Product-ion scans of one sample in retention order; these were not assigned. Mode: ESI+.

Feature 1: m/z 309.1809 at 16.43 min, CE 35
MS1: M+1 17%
ProductMz	I
100.924	15.8
109.061	9.4
116.962	31.7
127.170	11.6
146.133	9.1
147.071	8.9
175.062	17.3
223.006	12.4
232.971	22.3
244.953	17.6
251.071	16.4
262.094	9.8
263.243	16.6
264.247	9.4
267.700	61.2
271.147	13.1
273.142	12.7
277.347	18.5
278.982	9.2
281.218	20.0
291.100	100.0
294.293	14.7

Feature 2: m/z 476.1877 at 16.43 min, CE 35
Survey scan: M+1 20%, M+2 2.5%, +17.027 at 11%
ProductMz	I
148.108	3.3
291.109	9.0
301.111	6.8
328.992	100.0
457.305	2.1
458.121	4.5

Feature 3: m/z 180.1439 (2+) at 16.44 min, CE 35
ProductMz	I
58.168	37.4
59.199	41.0
60.153	13.9
134.134	2.7
139.114	6.3
141.907	2.9
150.546	3.5
162.184	9.2
163.185	5.9
171.219	3.4
201.160	10.3
202.304	7.2
210.177	3.2
216.268	66.4
217.151	9.1
244.197	4.2
272.332	8.5
286.241	100.0
287.212	9.1
300.319	37.0
301.191	26.0
302.291	7.8

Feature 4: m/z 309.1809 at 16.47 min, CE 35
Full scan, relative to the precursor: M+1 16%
ProductMz	I
169.147	8.5
174.982	21.8
244.986	20.6
248.933	13.5
250.225	8.4
263.087	18.7
264.190	11.1
265.271	17.6
266.094	8.8
267.077	56.2
267.925	55.0
269.765	7.6
273.141	11.5
274.135	7.7
277.195	15.0
282.177	54.3
289.986	32.3
291.050	100.0
291.997	16.7
293.119	10.4
298.945	18.2
300.129	28.0

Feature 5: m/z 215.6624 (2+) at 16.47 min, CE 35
ProductMz	I
72.197	2.9
127.123	5.1
130.067	100.0
131.171	2.3
171.605	2.3
173.182	3.2
175.118	2.2
186.160	4.8
197.152	8.5
206.324	6.5
207.167	29.8
207.906	3.0
225.096	16.7
241.282	2.3
284.202	70.4
285.285	3.0
358.303	3.2
359.298	7.9
413.226	2.8

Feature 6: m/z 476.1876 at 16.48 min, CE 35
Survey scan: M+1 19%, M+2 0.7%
ProductMz	I
148.128	3.7
291.143	12.1
301.207	7.7
329.068	100.0
458.115	5.6

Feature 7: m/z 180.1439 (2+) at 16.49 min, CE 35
ProductMz	I
58.134	33.5
59.156	43.6
60.272	15.5
88.041	2.6
139.135	4.5
150.580	4.8
162.245	5.8
163.164	6.2
171.278	4.3
201.190	11.3
202.169	6.6
210.183	3.9
216.175	65.1
217.223	5.5
244.296	5.2
272.269	4.2
286.239	100.0
287.200	14.5
288.372	4.8
300.232	46.4
301.206	34.7
302.323	6.2

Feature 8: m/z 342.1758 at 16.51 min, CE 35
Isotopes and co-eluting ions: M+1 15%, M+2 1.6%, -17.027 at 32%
ProductMz	I
117.113	22.3
162.898	100.0
180.167	2.8
305.021	3.1
322.034	2.2
323.174	10.1

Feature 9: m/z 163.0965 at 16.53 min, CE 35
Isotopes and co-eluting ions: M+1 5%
ProductMz	I
100.948	7.0
107.087	100.0
117.123	11.3
119.138	3.4
121.138	3.4
122.037	3.9
135.107	22.9
140.109	2.0
142.001	2.6
145.049	57.4
147.092	2.7

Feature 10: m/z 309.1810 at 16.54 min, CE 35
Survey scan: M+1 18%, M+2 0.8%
ProductMz	I
117.149	46.6
147.133	15.6
173.183	14.6
175.100	41.6
179.005	8.6
193.105	13.1
221.087	13.8
233.135	20.9
251.045	22.9
257.854	10.9
263.225	14.8
265.179	17.7
266.063	8.8
268.083	83.7
273.102	18.1
277.327	15.1
281.115	37.6
281.927	7.9
285.106	9.6
291.236	100.0
299.968	63.5
300.745	12.1

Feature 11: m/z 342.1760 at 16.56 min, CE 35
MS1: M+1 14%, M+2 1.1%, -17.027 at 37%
ProductMz	I
162.992	100.0
180.182	3.5
281.224	2.7
305.011	2.1
323.143	15.2

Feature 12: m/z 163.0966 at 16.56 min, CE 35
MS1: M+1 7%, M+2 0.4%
ProductMz	I
101.104	7.6
107.103	100.0
117.135	7.8
119.092	4.1
122.099	6.0
135.090	20.9
145.132	62.4
147.081	3.5

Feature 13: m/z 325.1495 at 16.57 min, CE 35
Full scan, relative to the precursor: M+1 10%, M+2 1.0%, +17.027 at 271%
ProductMz	I
117.122	71.8
163.055	100.0
202.067	4.0
210.236	12.3
216.211	2.4
219.274	2.8
238.293	3.1
266.147	36.6
268.319	2.5
276.244	2.3
278.238	3.3
279.147	6.2
280.175	2.5
281.294	8.7
282.154	3.0
284.160	4.3
288.828	5.7
296.350	2.3
298.083	2.8
307.143	15.4
308.046	5.7
316.312	4.1

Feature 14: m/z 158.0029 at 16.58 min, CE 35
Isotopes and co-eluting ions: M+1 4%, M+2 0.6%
ProductMz	I
107.001	30.0
117.027	100.0

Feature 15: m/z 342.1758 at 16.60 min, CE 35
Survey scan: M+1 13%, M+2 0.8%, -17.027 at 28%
ProductMz	I
162.869	100.0
281.222	2.6
304.885	3.5
322.325	4.3
323.264	11.9

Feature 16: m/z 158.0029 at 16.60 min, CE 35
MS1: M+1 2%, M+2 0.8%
ProductMz	I
107.017	29.8
117.023	100.0

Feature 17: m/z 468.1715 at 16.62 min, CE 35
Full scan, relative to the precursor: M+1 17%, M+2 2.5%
ProductMz	I
184.185	3.3
220.138	100.0
327.360	2.2
378.240	2.8
386.776	5.2
402.987	7.8
409.433	34.1
424.444	2.1
432.198	2.4
449.982	9.3
458.729	2.9
459.418	3.5

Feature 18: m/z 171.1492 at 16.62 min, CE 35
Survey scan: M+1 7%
ProductMz	I
89.116	100.0
130.037	2.6
143.120	2.4
152.981	7.6

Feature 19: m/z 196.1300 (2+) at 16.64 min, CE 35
ProductMz	I
138.136	2.9
166.728	100.0
167.675	4.1
272.200	2.4
304.233	2.9
332.239	5.3

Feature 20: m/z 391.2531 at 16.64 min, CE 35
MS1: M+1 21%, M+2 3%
ProductMz	I
149.066	3.9
332.174	100.0

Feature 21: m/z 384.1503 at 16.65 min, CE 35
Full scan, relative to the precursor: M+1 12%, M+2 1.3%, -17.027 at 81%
ProductMz	I
231.026	2.6
248.793	2.7
348.039	5.2
348.957	33.7
366.090	14.4
366.824	100.0

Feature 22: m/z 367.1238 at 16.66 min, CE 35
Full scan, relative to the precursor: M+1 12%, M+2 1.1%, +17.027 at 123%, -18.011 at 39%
ProductMz	I
119.103	4.4
126.972	4.1
213.047	2.8
231.066	25.1
248.066	3.8
249.003	12.5
312.952	4.2
321.020	3.6
323.284	2.3
329.854	10.2
330.765	19.4
348.161	25.7
348.943	100.0
351.671	2.1

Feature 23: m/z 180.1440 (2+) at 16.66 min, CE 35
ProductMz	I
58.196	3.2
59.195	3.3
72.174	5.7
114.173	100.0
115.238	3.5
120.127	9.2
201.278	2.4
216.203	5.7
218.179	28.1
219.274	2.7
246.149	44.3
247.213	4.3
286.178	8.7
300.300	3.3
301.328	2.4
314.308	2.4

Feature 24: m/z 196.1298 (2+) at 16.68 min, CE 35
ProductMz	I
60.224	2.2
166.765	100.0
167.646	4.4
272.211	2.5
304.256	2.2
332.256	4.6

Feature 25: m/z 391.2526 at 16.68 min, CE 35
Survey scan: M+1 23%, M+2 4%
ProductMz	I
149.141	2.4
332.182	100.0

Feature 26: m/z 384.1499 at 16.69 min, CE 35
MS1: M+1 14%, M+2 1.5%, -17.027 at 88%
ProductMz	I
230.958	2.9
330.720	4.7
348.749	35.2
366.222	24.4
366.884	100.0

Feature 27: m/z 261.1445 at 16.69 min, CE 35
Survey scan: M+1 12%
ProductMz	I
132.115	100.0
198.214	5.3
243.236	8.9
244.219	28.8

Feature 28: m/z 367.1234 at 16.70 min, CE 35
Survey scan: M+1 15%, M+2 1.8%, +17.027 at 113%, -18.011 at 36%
ProductMz	I
119.106	2.3
127.110	3.7
231.122	18.5
248.981	15.0
329.821	5.6
330.700	18.8
348.152	16.0
348.803	100.0

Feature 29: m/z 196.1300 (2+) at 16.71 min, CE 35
ProductMz	I
60.167	2.5
166.756	100.0
167.683	5.8
272.286	2.2
304.189	2.4
332.207	5.3

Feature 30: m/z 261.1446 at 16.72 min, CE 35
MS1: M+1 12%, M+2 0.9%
ProductMz	I
132.125	100.0
198.181	6.6
243.089	6.7
244.150	33.7

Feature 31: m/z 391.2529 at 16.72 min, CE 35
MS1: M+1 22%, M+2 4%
ProductMz	I
149.090	2.1
332.183	100.0

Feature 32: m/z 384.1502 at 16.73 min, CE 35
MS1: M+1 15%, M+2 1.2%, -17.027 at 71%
ProductMz	I
230.889	2.4
348.848	30.6
365.927	8.8
366.792	100.0

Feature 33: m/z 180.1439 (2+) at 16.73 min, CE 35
ProductMz	I
72.155	5.4
114.180	100.0
115.219	3.5
120.095	8.9
218.206	32.7
246.166	43.8
247.278	3.0
286.270	3.3

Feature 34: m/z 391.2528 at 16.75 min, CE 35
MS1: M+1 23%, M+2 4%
ProductMz	I
149.091	4.7
332.156	100.0
333.304	16.3

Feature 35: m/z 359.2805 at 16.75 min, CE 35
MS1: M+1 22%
ProductMz	I
244.228	68.3
261.051	4.7
272.310	11.6
286.233	15.0
300.226	100.0
302.184	4.8
314.262	86.6
331.191	3.3
341.138	5.1

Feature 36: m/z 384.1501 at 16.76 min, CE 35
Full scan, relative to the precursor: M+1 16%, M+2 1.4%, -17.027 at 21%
ProductMz	I
230.898	2.4
248.996	2.0
348.092	6.5
348.870	31.8
366.145	14.8
366.846	100.0

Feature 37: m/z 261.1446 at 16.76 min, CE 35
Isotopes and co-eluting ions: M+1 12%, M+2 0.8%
ProductMz	I
132.145	100.0
198.089	6.4
243.117	6.4
244.162	32.6

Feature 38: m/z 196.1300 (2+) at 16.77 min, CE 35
ProductMz	I
60.168	2.1
166.630	100.0
304.274	2.9
332.291	6.5

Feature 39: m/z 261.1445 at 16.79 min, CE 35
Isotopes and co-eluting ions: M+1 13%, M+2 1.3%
ProductMz	I
132.118	100.0
198.047	7.2
220.020	3.4
243.240	8.6
244.146	28.7
245.083	4.1

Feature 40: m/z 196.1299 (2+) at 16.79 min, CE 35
ProductMz	I
60.186	2.3
166.647	100.0
272.178	2.1
304.177	3.0
332.216	6.7

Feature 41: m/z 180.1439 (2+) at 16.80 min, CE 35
ProductMz	I
58.186	3.0
59.204	3.2
72.171	5.2
114.129	100.0
115.263	4.0
120.200	9.0
216.187	4.9
218.177	32.7
219.215	2.2
246.174	49.2
247.197	2.6
286.171	7.6
300.268	3.4
301.278	2.3

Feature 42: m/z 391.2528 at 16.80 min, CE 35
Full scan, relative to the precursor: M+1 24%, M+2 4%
ProductMz	I
149.129	9.0
279.008	2.6
332.201	100.0
373.059	2.7

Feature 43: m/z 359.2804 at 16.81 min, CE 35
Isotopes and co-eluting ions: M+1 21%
ProductMz	I
114.144	82.1
244.141	51.1
272.322	10.2
286.277	5.2
300.289	100.0
314.284	32.8
341.098	3.2

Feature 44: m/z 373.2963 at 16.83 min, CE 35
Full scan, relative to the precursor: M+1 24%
ProductMz	I
244.240	61.6
286.221	11.2
314.222	100.0

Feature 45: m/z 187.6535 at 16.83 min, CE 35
ProductMz	I
97.132	19.7
115.109	19.3
116.023	3.8
120.115	9.2
124.975	28.1
129.055	12.2
129.832	12.5
136.074	4.0
136.819	2.6
142.135	2.7
143.143	24.7
144.189	3.6
146.072	100.0
147.134	4.6
148.848	8.2
163.946	6.3
166.052	2.1
169.162	3.4

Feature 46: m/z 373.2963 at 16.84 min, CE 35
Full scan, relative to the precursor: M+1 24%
ProductMz	I
244.204	61.2
245.236	6.4
286.299	11.5
314.218	100.0
315.194	15.1

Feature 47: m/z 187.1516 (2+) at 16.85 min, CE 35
ProductMz	I
58.207	19.9
59.179	16.9
60.191	15.6
120.116	3.7
129.816	2.9
145.936	3.6
157.811	10.1
201.343	3.6
216.230	13.2
217.401	2.3
218.204	3.6
244.215	4.0
286.215	100.0
287.284	20.9
300.285	7.0
302.284	2.8
314.283	44.4
315.260	10.7
316.261	4.2

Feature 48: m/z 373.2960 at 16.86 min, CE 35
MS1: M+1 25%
ProductMz	I
244.209	60.7
286.296	11.0
314.207	100.0

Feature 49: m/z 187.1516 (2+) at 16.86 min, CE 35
ProductMz	I
58.173	17.6
59.179	18.7
60.182	13.0
157.753	11.1
201.147	3.1
216.179	11.9
218.199	3.1
244.125	4.5
286.237	100.0
287.198	16.4
300.279	9.5
301.293	2.2
314.239	38.0
315.255	10.9
316.382	5.1

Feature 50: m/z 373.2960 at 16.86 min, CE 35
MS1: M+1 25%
ProductMz	I
244.262	57.1
245.231	3.2
286.292	11.5
314.270	100.0
315.264	5.7

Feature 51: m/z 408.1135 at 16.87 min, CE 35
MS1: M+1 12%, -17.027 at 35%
ProductMz	I
127.095	2.3
189.181	6.8
205.204	3.4
212.940	3.7
231.020	9.8
248.950	5.7
250.832	8.1
268.826	3.4
293.034	6.3
336.256	9.1
336.938	21.3
354.655	100.0
372.389	38.2
373.037	83.3
389.979	22.8
390.753	70.7
398.885	2.7

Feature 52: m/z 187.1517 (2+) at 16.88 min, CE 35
ProductMz	I
58.126	18.3
59.247	15.5
60.173	9.5
146.035	2.3
157.670	6.3
201.112	2.9
216.175	13.8
217.391	2.1
218.343	3.8
224.129	2.1
244.181	4.4
286.147	100.0
287.187	26.7
288.184	2.3
300.203	8.4
302.278	2.2
314.253	41.2
315.346	10.2
316.453	3.7

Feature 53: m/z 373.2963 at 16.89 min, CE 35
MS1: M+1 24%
ProductMz	I
244.179	60.0
286.297	11.0
314.230	100.0

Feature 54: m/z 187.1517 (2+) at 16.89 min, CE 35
ProductMz	I
58.195	18.2
59.185	16.2
60.136	12.9
157.753	9.8
201.331	4.2
216.267	10.9
218.298	2.6
244.290	5.6
286.223	100.0
287.385	13.4
300.236	8.1
302.423	2.5
314.305	32.6
315.376	9.4
316.279	4.1

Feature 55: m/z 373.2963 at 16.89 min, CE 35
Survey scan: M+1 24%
ProductMz	I
244.207	59.7
245.263	10.4
286.259	10.9
287.274	3.0
314.225	100.0
315.243	22.0

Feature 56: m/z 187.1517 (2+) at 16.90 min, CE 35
ProductMz	I
58.164	27.1
59.205	30.8
60.186	23.9
61.220	3.0
120.132	4.4
129.908	3.5
158.072	17.3
201.173	4.1
216.241	15.3
217.176	9.4
218.274	2.9
244.253	5.1
245.344	3.5
286.234	100.0
287.178	95.9
288.354	8.5
300.254	7.5
301.266	7.1
314.335	37.0
315.295	43.9
316.270	11.1
317.307	4.8

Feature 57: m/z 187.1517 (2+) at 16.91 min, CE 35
ProductMz	I
58.152	17.4
59.214	18.5
60.192	13.7
120.182	2.1
129.686	2.1
157.773	10.0
201.292	4.5
216.176	13.9
217.179	2.9
218.274	2.7
224.234	2.7
244.295	5.1
286.206	100.0
287.203	18.2
300.247	6.0
302.388	3.4
314.264	34.9
315.189	10.0
316.274	4.6

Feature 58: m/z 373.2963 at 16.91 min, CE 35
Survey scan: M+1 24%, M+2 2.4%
ProductMz	I
244.201	59.1
286.276	11.7
314.219	100.0

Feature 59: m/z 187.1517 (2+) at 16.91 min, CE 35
ProductMz	I
58.198	18.8
59.180	16.1
60.168	13.3
129.716	2.8
157.570	8.4
201.256	2.7
202.166	2.3
216.174	14.9
218.314	2.0
244.312	4.1
286.188	100.0
287.318	22.5
300.161	4.4
302.499	2.9
314.212	35.4
315.205	11.7
316.331	5.7

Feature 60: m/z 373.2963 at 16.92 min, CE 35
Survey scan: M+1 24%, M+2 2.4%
ProductMz	I
244.207	60.4
245.253	10.3
286.296	11.0
287.283	2.4
314.247	100.0
315.234	21.5

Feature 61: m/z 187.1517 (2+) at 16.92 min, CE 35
ProductMz	I
58.184	27.2
59.190	28.1
60.151	20.0
61.236	2.4
120.208	4.8
157.907	14.3
216.153	12.2
217.221	10.3
218.248	3.4
219.308	2.5
244.221	5.3
245.283	3.0
286.221	82.6
287.270	100.0
288.337	11.3
300.220	5.3
301.228	5.4
302.286	2.5
314.228	29.5
315.205	43.0
316.285	10.4
317.267	5.6

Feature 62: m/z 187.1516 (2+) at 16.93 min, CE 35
ProductMz	I
58.175	20.3
59.156	20.5
60.137	11.2
120.185	2.6
145.977	2.1
157.780	12.4
201.243	5.9
216.229	13.2
217.277	2.4
218.260	3.8
244.270	4.7
286.253	100.0
287.206	17.0
300.214	7.3
302.273	3.2
314.223	41.1
315.201	12.6
316.255	3.9
317.267	2.3

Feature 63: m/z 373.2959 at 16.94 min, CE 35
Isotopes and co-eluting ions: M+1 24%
ProductMz	I
244.202	61.9
286.242	11.5
314.230	100.0

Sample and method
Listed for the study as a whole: Physcomitrium patens, blank sample
Acquired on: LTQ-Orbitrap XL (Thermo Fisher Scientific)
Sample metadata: tissue: gametophore; organism: Physcomitrium patens; strain: Gransden; treatment: control
Title: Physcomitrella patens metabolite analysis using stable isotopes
